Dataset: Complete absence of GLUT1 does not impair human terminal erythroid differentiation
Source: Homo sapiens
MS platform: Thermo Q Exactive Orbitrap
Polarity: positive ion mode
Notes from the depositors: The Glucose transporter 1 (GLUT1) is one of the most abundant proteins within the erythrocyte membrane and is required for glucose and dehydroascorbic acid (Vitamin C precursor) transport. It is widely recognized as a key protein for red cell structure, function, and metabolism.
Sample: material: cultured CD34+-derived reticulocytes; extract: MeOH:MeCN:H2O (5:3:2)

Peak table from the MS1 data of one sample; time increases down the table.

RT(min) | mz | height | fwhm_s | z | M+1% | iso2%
2.41 | 429.0882 | 4.9e4 | 2 | - | - | -
2.41 | 282.0503 | 4.5e4 | 2 | - | - | -
2.41 | 467.1239 | 3.9e4 | 2 | - | - | -
2.41 | 489.1061 | 3.8e4 | 2 | - | - | -
2.41 | 191.0708 | 3.7e4 | 2 | - | - | -
2.41 | 326.3413 | 2.8e4 | 3 | - | - | -
2.41 | 174.0400 | 2.7e4 | 2 | - | - | -
2.41 | 498.3992 | 2.4e4 | 2 | - | - | -
2.41 | 694.4643 | 1.4e4 | 4 | - | - | -
2.41 | 785.6473 | 1.1e4 | 49 | - | - | -
2.41 | 121.0762 | 1.0e4 | 9 | - | - | -
2.41 | 289.2009 | 9.3e3 | 9 | - | - | -
2.42 | 71.0612 | 7.3e4 | 11 | - | - | -
2.42 | 495.3463 | 6.0e4 | 2 | 1 | 34 | -
2.42 | 72.0452 | 5.5e4 | 14 | - | - | -
2.42 | 299.0614 | 4.2e4 | 2 | - | - | -
2.42 | 415.3024 | 4.1e4 | 3 | - | - | -
2.42 | 454.3732 | 3.9e4 | 1 | - | - | -
2.42 | 738.5044 | 2.9e4 | 13 | 1 | 56 | -
2.42 | 410.3471 | 2.7e4 | 2 | - | - | -
2.42 | 459.3287 | 2.6e4 | 2 | - | - | -
2.42 | 147.0664 | 2.1e4 | 3 | - | - | -
2.42 | 342.2777 | 1.5e4 | 27 | - | - | -
2.42 | 622.4069 | 1.4e4 | 5 | - | - | -
2.42 | 142.0975 | 1.2e4 | 18 | - | - | -
2.42 | 90.5075 | 1.2e4 | 60 | - | - | -
2.42 | 185.0765 | 1.1e4 | 46 | - | - | -
2.42 | 800.5486 | 9.7e3 | 24 | - | - | -
2.42 | 102.0747 | 8.7e3 | 11 | - | - | -
2.42 | 111.0793 | 8.6e3 | 8 | - | - | -
2.42 | 150.0899 | 8.3e3 | 8 | - | - | -
2.42 | 129.1023 | 8.2e3 | 9 | - | - | -
2.43 | 530.3236 | 2.2e4 | 3 | - | - | -
2.43 | 104.1074 | 1.9e4 | 14 | - | - | -
2.43 | 394.3524 | 1.3e4 | 7 | - | - | -
2.43 | 502.3261 | 1.2e4 | 10 | - | - | -
2.43 | 74.0483 | 1.1e4 | 10 | - | - | -
2.43 | 73.0724 | 1.0e4 | 3 | - | - | -
2.43 | 327.2502 | 7.7e4 | 2 | - | - | -
2.43 | 305.2681 | 2.8e4 | 2 | - | - | -
2.44 | 283.2240 | 9.3e4 | 2 | - | - | -
2.44 | 228.2320 | 2.4e4 | 4 | - | - | -
2.44 | 415.3565 | 1.3e4 | 4 | - | - | -
2.44 | 139.1229 | 7.2e3 | 9 | - | - | -
2.45 | 368.3388 | 1.2e4 | 5 | - | - | -
2.45 | 606.2852 | 6.9e3 | 3 | - | - | -
2.45 | 202.1800 | 6.8e3 | 3 | - | - | -
2.46 | 545.3101 | 1.8e5 | 2 | 1 | 31 | -
2.46 | 657.4350 | 1.3e5 | 2 | 1 | 43 | -
2.46 | 601.3726 | 1.2e5 | 2 | 1 | 39 | -
2.46 | 695.3906 | 1.2e5 | 2 | 1 | 45 | -
2.46 | 702.4928 | 1.1e5 | 2 | 1 | 47 | -
2.46 | 267.1223 | 8.4e4 | 2 | - | - | -
2.46 | 323.1847 | 6.7e4 | 2 | - | - | -
2.46 | 489.2475 | 4.8e4 | 2 | - | - | -
2.46 | 466.2924 | 3.2e4 | 4 | - | - | -
2.46 | 309.2031 | 2.7e4 | 2 | - | - | -
2.46 | 107.0495 | 2.3e4 | 2 | - | - | -
2.46 | 411.0932 | 7.7e3 | 5 | - | - | -
2.46 | 274.2736 | 7.4e3 | 7 | - | - | -
2.48 | 343.2854 | 8.2e4 | 47 | - | - | -
2.48 | 367.3354 | 3.8e4 | 6 | - | - | -
2.48 | 562.3263 | 2.8e4 | 5 | 1 | 37 | -
2.48 | 644.4932 | 2.6e4 | 5 | - | - | -
2.48 | 398.3400 | 2.2e4 | 44 | - | - | -
2.48 | 677.4013 | 1.9e4 | 3 | - | - | -
2.48 | 614.3394 | 1.8e4 | 12 | - | - | -
2.48 | 259.1690 | 1.7e4 | 4 | - | - | -
2.48 | 429.3723 | 1.3e4 | 5 | - | - | -
2.48 | 798.5955 | 1.2e4 | 27 | - | - | -
2.48 | 305.2448 | 1.1e4 | 24 | - | - | -
2.48 | 649.4485 | 1.0e4 | 3 | - | - | -
2.48 | 142.1105 | 7.3e3 | 4 | - | - | -
2.48 | 254.1567 | 6.8e3 | 13 | - | - | -
2.48 | 556.4412 | 9.3e4 | 3 | 1 | 30 | -
2.48 | 600.4672 | 5.1e4 | 3 | 1 | 33 | -
2.48 | 561.3961 | 4.0e4 | 3 | 1 | 32 | -
2.48 | 605.4227 | 2.1e4 | 4 | - | - | -
2.48 | 604.3108 | 2.0e4 | 12 | - | - | -
2.48 | 831.5687 | 1.4e4 | 23 | - | - | -
2.48 | 646.2774 | 1.3e4 | 12 | - | - | -
2.48 | 469.3281 | 1.1e4 | 3 | - | - | -
2.48 | 817.5893 | 9.4e3 | 20 | - | - | -
2.48 | 357.3009 | 9.0e3 | 18 | - | - | -
2.48 | 447.3460 | 8.3e3 | 4 | - | - | -
2.48 | 132.0768 | 7.2e3 | 5 | - | - | -
2.48 | 130.0975 | 7.1e3 | 5 | - | - | -
2.48 | 414.2692 | 6.5e3 | 4 | - | - | -
2.49 | 512.4152 | 1.3e5 | 3 | 1 | 28 | -
2.49 | 480.3080 | 2.1e4 | 3 | - | - | -
2.49 | 540.4466 | 1.5e4 | 4 | - | - | -
2.49 | 688.5191 | 1.1e4 | 4 | - | - | -
2.50 | 517.3706 | 5.4e4 | 4 | 1 | 34 | -
2.50 | 128.0819 | 8.5e3 | 7 | - | - | -
2.50 | 214.1129 | 8.3e3 | 12 | - | - | -
2.51 | 468.3890 | 1.9e5 | 3 | 1 | 23 | -
2.51 | 473.3444 | 1.2e5 | 3 | 1 | 26 | -
2.51 | 601.3524 | 8.2e4 | 2 | 1 | 41 | -
2.51 | 561.3603 | 7.3e4 | 2 | 1 | 34 | -
2.51 | 505.2973 | 3.0e4 | 2 | - | - | -
2.51 | 239.1486 | 1.6e4 | 3 | - | - | -
2.51 | 289.1767 | 5.9e3 | 5 | - | - | -
2.52 | 424.3626 | 1.9e5 | 3 | 1 | 25 | -
2.52 | 452.3939 | 5.3e4 | 3 | 1 | 24 | -
2.52 | 195.1226 | 4.9e4 | 3 | - | - | -
2.52 | 496.4201 | 4.0e4 | 3 | 1 | 25 | -
2.52 | 407.3350 | 2.0e4 | 3 | - | - | -
2.52 | 451.3623 | 1.5e4 | 3 | - | - | -
2.52 | 215.0888 | 8.0e3 | 7 | - | - | -
2.53 | 385.2919 | 2.6e5 | 3 | 1 | 21 | -
2.53 | 341.2658 | 2.1e5 | 3 | 1 | 18 | -
2.53 | 380.3365 | 1.8e5 | 3 | 1 | 23 | -
2.53 | 408.3678 | 1.0e5 | 3 | 1 | 23 | -
2.53 | 363.3100 | 8.1e4 | 3 | 1 | 24 | -
2.53 | 401.3409 | 5.5e4 | 4 | 1 | 27 | -
2.53 | 336.3103 | 5.3e4 | 3 | 1 | 21 | -
2.53 | 191.0925 | 1.3e4 | 7 | - | - | -
2.53 | 107.0706 | 1.1e4 | 2 | - | - | -
2.53 | 200.9955 | 6.3e3 | 3 | - | - | -
2.54 | 372.3579 | 8.5e4 | 3 | - | - | -
2.54 | 364.3415 | 7.1e4 | 3 | 1 | 24 | -
2.54 | 508.3031 | 1.2e4 | 2 | - | - | -
2.54 | 365.2561 | 2.3e4 | 2 | - | - | -
2.55 | 336.3256 | 3.7e4 | 2 | - | - | -
2.55 | 131.1179 | 2.3e4 | 84 | - | - | -
2.55 | 312.3255 | 1.2e4 | 3 | - | - | -
2.55 | 96.9223 | 9.4e3 | 31 | - | - | -
2.55 | 772.5815 | 8.4e3 | 13 | - | - | -
2.56 | 689.5582 | 3.6e4 | 33 | 1 | 48 | -
2.56 | 552.3288 | 1.1e4 | 2 | - | - | -
2.56 | 840.5242 | 1.0e4 | 11 | - | - | -
2.56 | 727.5688 | 9.5e3 | 38 | - | - | -
2.56 | 119.0898 | 8.9e3 | 74 | - | - | -
2.56 | 102.0747 | 7.0e3 | 6 | - | - | -
2.56 | 139.0865 | 6.3e3 | 5 | - | - | -
2.57 | 752.5573 | 8.9e4 | 35 | - | - | -
2.57 | 162.9068 | 3.5e4 | 48 | - | - | -
2.57 | 454.2922 | 2.8e4 | 4 | - | - | -
2.57 | 436.3414 | 1.1e4 | 14 | - | - | -
2.57 | 110.0842 | 9.0e3 | 6 | - | - | -
2.57 | 173.0822 | 8.3e3 | 12 | - | - | -
2.57 | 206.1034 | 7.7e3 | 4 | - | - | -
2.57 | 163.0613 | 7.4e3 | 4 | - | - | -
2.57 | 730.5963 | 7.3e3 | 7 | - | - | -
2.57 | 122.9642 | 7.2e3 | 5 | - | - | -
2.57 | 103.1315 | 6.8e3 | 6 | - | - | -
2.57 | 108.0812 | 6.3e3 | 4 | - | - | -
2.57 | 138.9953 | 5.9e3 | 3 | - | - | -
2.58 | 319.2838 | 4.1e4 | 3 | - | - | -
2.58 | 184.8888 | 1.7e4 | 21 | - | - | -
2.58 | 383.3302 | 1.3e4 | 5 | - | - | -
2.58 | 73.0724 | 1.1e4 | 7 | - | - | -
2.58 | 802.5336 | 1.1e4 | 16 | - | - | -
2.58 | 117.1025 | 7.5e3 | 5 | - | - | -
2.58 | 315.1671 | 7.0e3 | 9 | - | - | -
2.59 | 341.3158 | 2.2e5 | 2 | 1 | 22 | -
2.59 | 363.2977 | 1.9e5 | 2 | 1 | 23 | -
2.59 | 297.2396 | 1.1e5 | 3 | 1 | 21 | -
2.59 | 386.3735 | 4.8e4 | 2 | - | - | -
2.59 | 275.2577 | 3.3e4 | 2 | - | - | -
2.59 | 352.3204 | 1.8e4 | 3 | - | - | -
2.59 | 374.3024 | 1.6e4 | 2 | - | - | -
2.59 | 320.3155 | 1.6e4 | 5 | - | - | -
2.59 | 775.5409 | 1.4e4 | 34 | - | - | -
2.59 | 711.5400 | 8.5e3 | 17 | - | - | -
2.60 | 702.5352 | 1.3e4 | 7 | - | - | -
2.60 | 439.2301 | 1.1e4 | 2 | - | - | -
2.60 | 129.1023 | 6.5e3 | 4 | - | - | -
2.60 | 73.0656 | 1.5e5 | 2 | - | - | -
2.60 | 85.0655 | 4.1e4 | 2 | - | - | -
2.60 | 89.0716 | 9.7e3 | 13 | - | - | -
2.60 | 178.1225 | 8.7e3 | 12 | - | - | -
2.61 | 300.2893 | 3.0e4 | 2 | - | - | -
2.61 | 663.4645 | 1.1e4 | 3 | - | - | -
2.61 | 156.0767 | 9.5e3 | 19 | - | - | -
2.61 | 557.4384 | 6.3e3 | 2 | - | - | -
2.62 | 658.5090 | 2.6e4 | 4 | 1 | 41 | -
2.62 | 311.1259 | 2.2e4 | 7 | - | - | -
2.62 | 812.5430 | 1.4e4 | 14 | - | - | -
2.62 | 279.1588 | 9.2e3 | 24 | - | - | -
2.63 | 790.5331 | 1.1e5 | 25 | 1 | 48 | -
2.63 | 570.4568 | 8.2e4 | 4 | 1 | 31 | -
2.63 | 614.4829 | 4.9e4 | 3 | 1 | 44 | -
2.63 | 753.5600 | 4.2e4 | 36 | - | - | -
2.63 | 575.4122 | 3.7e4 | 4 | 1 | 37 | -
2.63 | 619.4384 | 2.4e4 | 3 | - | - | -
2.63 | 116.1437 | 2.3e4 | 16 | - | - | -
2.63 | 480.3080 | 1.9e4 | 5 | - | - | -
2.63 | 755.5391 | 1.2e4 | 28 | - | - | -
2.63 | 185.1146 | 1.1e4 | 21 | - | - | -
2.63 | 357.3007 | 9.5e3 | 4 | - | - | -
2.63 | 181.1446 | 9.2e3 | 22 | - | - | -
2.63 | 142.1106 | 7.1e3 | 5 | - | - | -
2.64 | 390.3128 | 2.6e4 | 2 | - | - | -
2.64 | 812.5114 | 2.0e4 | 19 | 1 | 55 | -
2.64 | 412.2947 | 1.4e4 | 2 | - | - | -
2.64 | 835.6027 | 1.1e4 | 57 | - | - | -
2.64 | 820.5800 | 9.0e3 | 6 | - | - | -
2.65 | 513.4119 | 1.0e4 | 3 | - | - | -
2.65 | 150.0899 | 8.1e3 | 19 | - | - | -
